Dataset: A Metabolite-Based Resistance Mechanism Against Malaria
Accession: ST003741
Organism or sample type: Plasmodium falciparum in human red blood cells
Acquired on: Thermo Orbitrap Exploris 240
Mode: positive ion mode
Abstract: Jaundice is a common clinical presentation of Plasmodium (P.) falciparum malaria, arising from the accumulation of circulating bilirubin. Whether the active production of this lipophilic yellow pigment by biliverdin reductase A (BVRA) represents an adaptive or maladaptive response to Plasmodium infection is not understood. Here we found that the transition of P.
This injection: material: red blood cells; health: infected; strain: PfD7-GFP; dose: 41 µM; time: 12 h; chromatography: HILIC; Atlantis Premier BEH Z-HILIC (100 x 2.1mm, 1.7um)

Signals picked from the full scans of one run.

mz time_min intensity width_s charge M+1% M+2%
676.3678 13.72 4.4e4 8 - - -
277.1044 13.72 4.3e4 18 - - -
841.4445 13.73 9.7e4 5 - - -
373.0144 13.73 7.8e4 11 - - -
796.9482 13.73 7.3e4 5 - - -
890.4688 13.73 4.7e4 6 - - -
512.4148 13.73 4.7e4 187 - - -
138.1138 13.75 1.4e5 6 - - -
265.1868 13.75 1.2e5 6 - - -
218.1860 13.75 9.9e4 6 - - -
245.2333 13.75 9.6e4 7 - - -
155.0789 13.75 8.2e4 8 - - -
893.2353 13.75 7.9e4 9 - - -
321.1064 13.75 6.7e4 6 - - -
261.1305 13.75 6.2e4 11 - - -
177.0609 13.75 5.4e4 7 - - -
322.1043 13.75 5.2e4 6 - - -
129.1385 13.76 1.7e5 6 - - -
134.0940 13.76 1.7e5 6 - - -
316.1628 13.76 1.2e5 6 - - -
203.2228 13.76 1.2e5 5 - - -
483.1222 13.76 1.2e5 6 - - -
184.0777 13.76 8.2e4 40 - - -
841.2219 13.76 7.7e4 9 - - -
385.1454 13.76 7.6e4 6 - - -
420.0809 13.76 6.6e4 6 - - -
147.1620 13.76 6.4e4 5 - - -
890.8819 13.76 6.2e4 10 - - -
401.1105 13.76 6.1e4 6 - - -
235.0221 13.76 5.5e4 7 - - -
287.9912 13.76 5.1e4 10 - - -
236.0200 13.76 4.9e4 8 - - -
217.0493 13.76 4.7e4 6 - - -
233.0783 13.76 4.5e4 8 - - -
112.1119 13.76 4.4e4 5 - - -
206.0550 13.78 1.5e5 56 - - -
890.9413 13.78 7.0e4 11 - - -
275.0377 13.78 6.4e4 9 - - -
222.0289 13.78 5.8e4 45 - - -
893.1761 13.78 5.0e4 13 - - -
184.0676 13.79 7.1e4 21 - - -
366.9974 13.79 4.7e4 11 - - -
796.3157 13.79 4.3e4 6 - - -
799.3178 13.81 8.0e4 7 - - -
759.5013 13.81 6.6e4 7 - - -
891.1192 13.82 5.0e4 6 - - -
194.1173 13.84 3.8e5 9 - - -
374.3008 13.84 1.1e5 48 - - -
799.4218 13.84 7.2e4 9 - - -
272.2329 13.84 4.6e4 46 - - -
142.9478 13.89 5.4e4 35 - - -
347.1669 13.90 1.0e5 7 - - -
194.1172 13.92 4.0e5 9 - - -
123.0551 13.93 4.8e5 214 - - -
335.1921 13.95 1.7e5 7 1 15 -
797.1062 13.95 7.7e4 5 - - -
505.1528 13.95 7.2e4 7 - - -
841.6695 13.95 5.1e4 3 - - -
799.1055 13.96 8.1e4 4 - - -
324.0587 13.99 2.4e5 6 1 9 -
469.0490 13.99 9.7e4 7 - - -
346.0406 13.99 7.8e4 7 - - -
841.7239 13.99 6.0e4 12 - - -
309.1652 13.99 5.6e4 8 - - -
74.0970 14.01 2.0e5 6 - - -
319.1609 14.01 1.6e5 8 1 14 -
118.0860 14.03 4.5e5 171 - - -
799.1065 14.04 6.6e4 8 - - -
890.8240 14.06 1.1e5 4 - - -
375.3211 14.07 1.4e5 117 - - -
841.4455 14.07 1.1e5 9 - - -
799.2111 14.07 9.1e4 7 - - -
630.0699 14.09 1.1e5 7 - - -
204.0863 14.09 6.3e4 9 - - -
857.8699 14.09 4.7e4 6 - - -
210.1121 14.09 4.4e4 5 - - -
608.0880 14.10 4.4e5 7 1 22 5
625.1146 14.10 7.5e4 7 - - -
843.4990 14.10 7.2e4 6 - - -
194.1173 14.12 4.0e5 8 - - -
843.8334 14.15 5.9e4 8 - - -
291.1296 14.17 5.6e4 7 - - -
319.1607 14.18 2.0e5 7 1 16 -
893.4114 14.18 5.9e4 20 - - -
843.3871 14.20 6.1e4 12 - - -
462.1936 14.20 4.5e4 6 - - -
842.9453 14.21 4.3e4 7 - - -
441.1102 14.26 1.4e5 7 - - -
723.2874 14.26 5.5e4 7 - - -
210.1119 14.26 4.8e4 9 - - -
797.1586 14.29 1.4e5 6 - - -
796.8418 14.29 5.1e4 7 - - -
846.7208 14.30 5.3e4 9 - - -
261.0366 14.34 8.8e4 21 - - -
891.1165 14.34 6.5e4 10 - - -
560.0780 14.35 7.5e4 9 - - -
843.5552 14.37 7.9e4 21 - - -
687.0812 14.38 2.0e5 9 1 31 -
799.2109 14.38 1.5e5 7 - - -
718.0104 14.38 9.3e4 9 1 30 -
896.5258 14.38 7.1e4 7 - - -
843.3312 14.38 4.4e4 7 - - -
843.9450 14.40 6.9e4 18 - - -
234.1445 14.43 1.0e5 7 - - -
124.0391 14.43 7.6e4 26 - - -
757.1011 14.44 6.4e4 13 - - -
278.0631 14.46 6.8e4 24 - - -
283.0185 14.46 5.9e4 26 - - -
714.5582 14.46 4.3e4 25 - - -
843.7229 14.48 1.2e5 28 - - -
225.0155 14.48 8.1e4 24 - - -
331.1470 14.48 5.2e4 9 - - -
798.4209 14.49 5.6e4 14 - - -
842.7764 14.51 5.4e4 12 - - -
798.4732 14.51 4.4e4 8 - - -
759.6019 14.52 8.5e4 5 - - -
757.4513 14.52 7.8e4 11 - - -
590.8137 14.52 7.1e4 17 2 55 -
759.1502 14.52 4.7e4 9 - - -
798.3144 14.54 4.3e4 9 - - -
757.4013 14.55 8.0e4 13 - - -
844.3851 14.55 5.4e4 7 - - -
245.2332 14.57 1.6e5 29 - - -
757.3518 14.57 1.3e5 5 - - -
844.6618 14.57 4.9e4 8 - - -
852.1377 14.57 4.9e4 15 - - -
798.1059 14.58 4.6e4 7 - - -
842.8321 14.60 7.7e4 11 - - -
796.7901 14.60 5.0e4 9 - - -
798.6331 14.60 4.3e4 6 - - -
844.0014 14.63 4.5e4 11 2 75 -
842.0531 14.63 4.4e4 7 - - -
234.1809 14.65 1.9e5 7 - - -
759.6020 14.65 6.9e4 6 - - -
792.2260 14.65 4.6e4 5 - - -
194.1172 14.66 3.9e5 5 - - -
798.7374 14.68 5.2e4 11 - - -
799.9986 14.69 5.0e4 8 - - -
892.9982 14.69 4.7e4 13 - - -
800.0505 14.69 4.4e4 28 - - -
779.2440 14.71 5.2e4 9 - - -
342.1388 14.72 1.8e5 7 1 12 -
279.0929 14.72 5.7e4 67 - - -
844.5529 14.74 6.2e4 8 - - -
892.2921 14.74 4.4e4 7 - - -
890.9409 14.75 1.6e5 13 1 23 -
840.4993 14.75 5.8e4 8 - - -
844.4425 14.75 4.4e4 6 - - -
893.2347 14.77 1.1e5 16 - - -
723.4305 14.77 5.8e4 20 - - -
844.6083 14.77 5.6e4 17 - - -
840.4427 14.77 4.9e4 33 - - -
758.6006 14.77 4.3e4 12 - - -
431.1015 14.79 3.0e5 7 1 13 14
449.0763 14.79 1.6e5 7 - - -
759.3018 14.79 1.5e5 4 - - -
757.5520 14.79 5.5e4 5 - - -
896.2902 14.79 4.9e4 8 - - -
845.6638 14.79 4.7e4 12 - - -
893.5867 14.79 4.4e4 9 - - -
194.1172 14.80 3.7e5 11 - - -
562.3029 14.80 6.0e4 13 - - -
723.1928 14.80 5.9e4 5 - - -
841.7228 14.80 5.7e4 15 - - -
796.3130 14.82 4.6e4 6 - - -
844.7755 14.83 4.8e4 6 - - -
723.1454 14.83 4.7e4 7 - - -
758.5001 14.83 4.6e4 14 - - -
721.3823 14.83 4.5e4 10 - - -
891.1173 14.85 6.2e4 20 - - -
723.3349 14.88 1.2e5 4 - - -
846.8855 14.89 6.2e4 7 - - -
892.9396 14.89 5.2e4 8 - - -
846.7182 14.89 5.0e4 7 - - -
891.7044 14.89 4.5e4 7 - - -
891.1749 14.89 4.3e4 12 - - -
846.1647 14.91 6.1e4 6 - - -
723.0484 14.91 4.5e4 7 - - -
800.5790 14.91 4.3e4 9 - - -
892.4684 14.93 4.8e4 6 - - -
798.1041 14.93 4.6e4 7 - - -
424.1014 14.93 4.6e4 11 - - -
714.8079 14.93 4.4e4 8 - - -
844.0560 14.94 5.5e4 23 - - -
714.8922 14.94 5.5e4 12 - - -
798.3145 14.94 5.0e4 7 - - -
844.6650 14.96 4.7e4 19 - - -
194.1172 14.97 3.6e5 7 - - -
723.2874 14.97 7.8e4 23 - - -
757.5016 14.97 4.9e4 19 - - -
395.1225 14.99 1.2e5 7 - - -
832.2712 15.00 6.5e4 19 - - -
842.8326 15.00 4.8e4 13 - - -
798.6851 15.02 5.9e4 10 - - -
842.1670 15.02 5.2e4 7 - - -
896.7587 15.02 4.5e4 7 - - -
838.9421 15.03 7.5e4 8 - - -
892.1155 15.03 5.4e4 7 - - -
759.1506 15.03 5.0e4 20 - - -
758.5505 15.03 4.8e4 13 - - -
843.2220 15.05 7.1e4 11 - - -
798.5792 15.05 4.7e4 10 - - -
800.1023 15.07 7.8e4 9 - - -
842.0547 15.07 7.3e4 5 - - -
832.4135 15.07 5.7e4 9 - - -
892.3511 15.07 5.3e4 14 - - -
896.4441 15.07 5.0e4 8 - - -
758.6003 15.07 4.9e4 7 - - -
844.7207 15.07 4.7e4 11 - - -
896.2132 15.07 4.7e4 24 - - -
802.3129 15.07 4.5e4 12 - - -
846.9406 15.08 6.3e4 8 - - -
891.6456 15.08 4.5e4 7 - - -
194.1172 15.10 3.7e5 5 - - -
759.2512 15.10 1.5e5 10 - - -
796.3147 15.10 5.4e4 9 - - -
844.2751 15.10 5.3e4 7 - - -
800.1558 15.10 5.3e4 11 - - -
893.9968 15.10 5.0e4 6 - - -
846.6644 15.10 4.8e4 14 - - -
131.1621 15.10 4.3e4 291 - - -
844.2188 15.11 9.2e4 5 - - -
721.2874 15.11 5.3e4 10 - - -
798.5259 15.11 5.3e4 9 - - -
798.6320 15.11 5.2e4 16 - - -
800.3680 15.11 4.6e4 13 - - -
74.0970 15.13 1.6e5 7 - - -
892.8806 15.13 7.6e4 8 - - -
347.2284 15.13 7.3e4 11 - - -
759.1029 15.13 6.6e4 7 - - -
798.2623 15.13 6.4e4 6 - - -
892.5283 15.13 6.4e4 13 - - -
797.5794 15.13 5.7e4 8 - - -
896.4694 15.13 4.9e4 7 - - -
714.9758 15.13 4.9e4 7 - - -
846.5497 15.13 4.9e4 13 - - -
839.7196 15.14 4.9e4 5 - - -
844.4976 15.16 7.0e4 12 - - -
844.5515 15.17 6.9e4 19 - - -
143.9966 15.17 5.6e4 116 - - -
796.4692 15.17 5.0e4 12 - - -
891.9372 15.19 7.7e4 6 - - -
844.7761 15.19 5.2e4 17 - - -
797.7351 15.19 4.7e4 7 - - -
319.0718 15.20 2.4e5 41 - - -
840.4988 15.20 1.0e5 3 - - -
846.8302 15.20 1.0e5 6 - - -
838.7210 15.20 6.1e4 11 - - -
841.8326 15.20 4.9e4 13 - - -
838.8312 15.20 4.7e4 4 - - -
898.0548 15.20 4.5e4 5 - - -
723.3832 15.22 9.3e4 11 - - -
846.7183 15.22 8.6e4 5 - - -
840.9448 15.22 8.2e4 6 - - -
799.9449 15.22 8.0e4 26 - - -
844.7210 15.22 5.9e4 7 - - -
855.4748 15.22 5.9e4 7 - - -
842.8335 15.24 8.4e4 10 - - -
889.8195 15.24 4.8e4 6 - - -
162.9671 15.24 4.7e4 54 - - -
892.1172 15.24 4.6e4 6 - - -
167.0125 15.25 3.9e5 265 - - -
799.6333 15.25 1.4e5 12 - - -
422.0354 15.25 1.2e5 8 - - -
896.4071 15.25 9.7e4 10 - - -
896.5840 15.25 7.0e4 8 - - -
893.9356 15.25 5.5e4 12 - - -
844.9989 15.25 4.7e4 12 - - -
800.2622 15.25 4.5e4 6 - - -
896.7617 15.27 6.2e4 14 - - -
714.4742 15.27 5.9e4 12 - - -
796.1047 15.27 5.5e4 5 - - -
611.0252 15.27 5.0e4 7 - - -
895.5236 15.27 4.7e4 7 - - -
844.9428 15.27 4.6e4 10 - - -
405.0088 15.28 3.4e5 8 1 12 -
589.0433 15.28 1.7e5 8 - - -
844.1648 15.28 9.1e4 29 - - -
894.1147 15.28 9.1e4 5 - - -
844.8304 15.28 6.9e4 17 - - -
893.8186 15.28 6.1e4 6 - - -
893.9979 15.28 5.5e4 9 - - -
855.2226 15.28 4.6e4 11 - - -
799.1060 15.30 1.9e5 4 - - -
779.8817 15.30 1.7e5 6 - - -
316.6607 15.30 8.1e4 8 - - -
798.7364 15.30 7.3e4 18 - - -
223.9880 15.30 5.5e4 117 - - -
850.2239 15.30 5.4e4 6 - - -
843.2210 15.30 5.0e4 9 - - -
839.1618 15.30 4.8e4 4 - - -
799.7893 15.31 9.1e4 8 - - -
845.6640 15.31 6.8e4 10 - - -
799.8418 15.31 5.2e4 16 - - -
832.1977 15.31 5.0e4 8 - - -
721.0969 15.31 4.6e4 7 - - -
892.9397 15.33 1.2e5 9 - - -
842.3340 15.33 7.0e4 6 - - -
890.3517 15.33 6.8e4 6 - - -
800.4200 15.33 6.0e4 19 - - -
891.6454 15.33 5.5e4 6 - - -
799.5277 15.34 2.3e5 7 - - -
846.6620 15.34 8.7e4 14 - - -
757.0508 15.34 8.4e4 4 - - -
796.1571 15.34 6.3e4 14 - - -
845.2217 15.34 5.2e4 15 - - -
801.0510 15.34 5.1e4 10 - - -
802.3132 15.36 6.7e4 15 - - -
892.2921 15.36 5.4e4 23 - - -
846.1102 15.36 4.8e4 17 2 85 -
846.7173 15.37 1.2e5 6 - - -
796.2615 15.37 7.8e4 13 - - -
759.7520 15.37 7.8e4 6 - - -
842.1674 15.37 7.5e4 17 3 131 -
798.3682 15.37 7.3e4 13 - - -
800.3648 15.37 6.4e4 7 - - -
847.0525 15.37 6.3e4 14 - - -
273.2533 15.37 4.7e4 112 - - -
892.6456 15.37 4.7e4 16 - - -
843.9457 15.39 2.1e5 5 - - -
846.0622 15.39 7.6e4 6 - - -
891.2363 15.39 7.2e4 13 - - -
892.1759 15.39 7.1e4 39 - - -
801.4722 15.39 5.7e4 6 - - -
896.7008 15.39 5.6e4 7 - - -
889.9984 15.39 5.1e4 6 - - -
891.5279 15.41 8.0e4 8 - - -
797.9991 15.41 7.0e4 6 - - -
892.7027 15.41 6.8e4 6 - - -
797.8947 15.41 6.2e4 8 - - -
799.0535 15.42 1.6e5 7 1 60 -
757.1009 15.42 1.1e5 11 - - -
842.5542 15.42 1.1e5 12 - - -
846.8856 15.42 9.4e4 17 - - -
840.4432 15.42 8.4e4 13 - - -
840.7211 15.42 8.0e4 10 - - -
802.3671 15.42 7.1e4 18 - - -
800.1554 15.42 6.5e4 17 - - -
838.8324 15.42 6.3e4 5 - - -
296.0290 15.42 6.2e4 12 - - -
838.8852 15.42 5.3e4 14 - - -
796.4724 15.42 5.3e4 6 - - -
832.4153 15.42 4.9e4 10 - - -
798.8399 15.42 4.6e4 8 - - -
801.3127 15.42 4.3e4 6 - - -
757.4010 15.44 2.3e5 5 - - -
240.1802 15.44 1.3e5 121 - - -
90.0911 15.44 1.2e5 497 - - -
798.3154 15.44 8.9e4 14 - - -
797.4740 15.44 7.6e4 13 - - -
723.0965 15.44 6.8e4 7 - - -
893.6459 15.44 5.4e4 11 - - -
891.4688 15.44 5.1e4 15 - - -
708.5105 15.44 4.4e4 47 - - -
799.7380 15.45 9.2e4 10 - - -
796.4202 15.45 8.6e4 18 - - -
843.2770 15.45 7.9e4 7 - - -
714.8922 15.45 7.6e4 19 - - -
761.2987 15.45 6.4e4 5 - - -
843.1109 15.45 5.7e4 21 - - -
125.9860 15.47 3.0e5 209 - - -
844.6646 15.47 1.0e5 8 - - -
894.0537 15.47 9.4e4 20 - - -
841.7791 15.47 7.9e4 15 2 84 -
800.2621 15.47 7.7e4 11 - - -
840.3881 15.47 7.1e4 6 - - -
841.9439 15.47 6.0e4 19 3 110 -
891.8237 15.47 5.2e4 7 - - -
798.5270 15.48 1.3e5 21 - - -
889.7634 15.48 1.2e5 15 - - -
757.6026 15.48 1.0e5 7 - - -
893.7035 15.48 8.4e4 10 - - -
798.2107 15.48 6.3e4 8 - - -
896.6434 15.50 1.2e5 11 - - -
893.8195 15.50 8.9e4 7 - - -
840.4980 15.50 8.7e4 12 - - -
842.8331 15.50 8.4e4 13 - - -
802.4717 15.50 7.8e4 21 - - -
849.2201 15.50 5.9e4 11 - - -
756.6483 15.50 5.1e4 6 - - -
194.1172 15.51 3.1e5 7 - - -
842.8899 15.51 9.2e4 8 - - -
723.4311 15.51 8.7e4 16 - - -
891.2935 15.51 8.6e4 7 - - -
891.7034 15.51 8.2e4 7 - - -
721.3835 15.51 7.7e4 4 - - -
846.9969 15.51 6.9e4 30 - - -
798.1582 15.51 6.6e4 21 - - -
891.5873 15.51 4.4e4 11 - - -
714.4747 15.53 1.1e5 9 2 45 -
760.1469 15.53 5.6e4 7 - - -
894.2899 15.54 8.0e4 33 - - -
845.7755 15.54 7.4e4 20 - - -
842.2223 15.54 7.3e4 13 - - -
889.5857 15.54 6.6e4 6 - - -
723.2399 15.56 9.5e4 19 - - -
801.4203 15.56 7.6e4 9 1 79 -
805.7913 15.56 5.7e4 14 - - -
891.5270 15.56 5.2e4 5 - - -
721.2399 15.58 1.4e5 7 - - -
